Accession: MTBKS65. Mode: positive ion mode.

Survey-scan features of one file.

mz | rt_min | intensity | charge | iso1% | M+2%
189.018 | 32.01 | 1.3e4 | - | - | -
308.000 | 32.01 | 1.1e4 | - | - | -
818.913 | 32.05 | 1.9e4 | - | - | -
607.264 | 32.05 | 1.1e4 | - | - | -
142.097 | 32.05 | 9.9e3 | - | - | -
405.208 | 32.05 | 8.5e3 | - | - | -
727.330 | 32.05 | 5.4e3 | - | - | -
249.206 | 32.08 | 1.9e4 | - | - | -
1118.765 | 32.08 | 7.7e3 | - | - | -
143.118 | 32.12 | 1.4e4 | - | - | -
493.116 | 32.12 | 1.0e4 | - | - | -
810.453 | 32.15 | 1.1e4 | - | - | -
382.029 | 32.19 | 2.3e4 | - | - | -
224.185 | 32.19 | 1.1e4 | - | - | -
241.074 | 32.19 | 1.1e4 | - | - | -
609.234 | 32.19 | 8.0e3 | - | - | -
378.018 | 32.19 | 5.2e3 | - | - | -
377.037 | 32.22 | 2.1e4 | - | - | -
540.604 | 32.22 | 1.8e4 | - | - | -
381.035 | 32.26 | 3.7e4 | - | - | -
249.206 | 32.26 | 2.1e4 | - | - | -
269.812 | 32.26 | 1.3e4 | - | - | -
304.646 | 32.29 | 8.2e3 | - | - | -
1118.644 | 32.33 | 1.9e4 | - | - | -
1104.704 | 32.33 | 9.3e3 | - | - | -
199.029 | 32.36 | 1.4e4 | - | - | -
359.746 | 32.36 | 1.3e4 | - | - | -
1146.755 | 32.36 | 1.2e4 | - | - | -
1123.719 | 32.36 | 7.4e3 | - | - | -
343.295 | 32.40 | 1.9e4 | - | - | -
224.185 | 32.40 | 1.4e4 | - | - | -
142.097 | 32.43 | 9.5e3 | - | - | -
1133.740 | 32.46 | 1.2e4 | - | - | -
493.117 | 32.46 | 9.9e3 | - | - | -
380.036 | 32.50 | 1.3e4 | - | - | -
610.304 | 32.53 | 8.4e3 | - | - | -
224.185 | 32.57 | 1.3e4 | - | - | -
143.118 | 32.57 | 1.1e4 | - | - | -
304.646 | 32.57 | 9.8e3 | - | - | -
241.074 | 32.57 | 8.2e3 | - | - | -
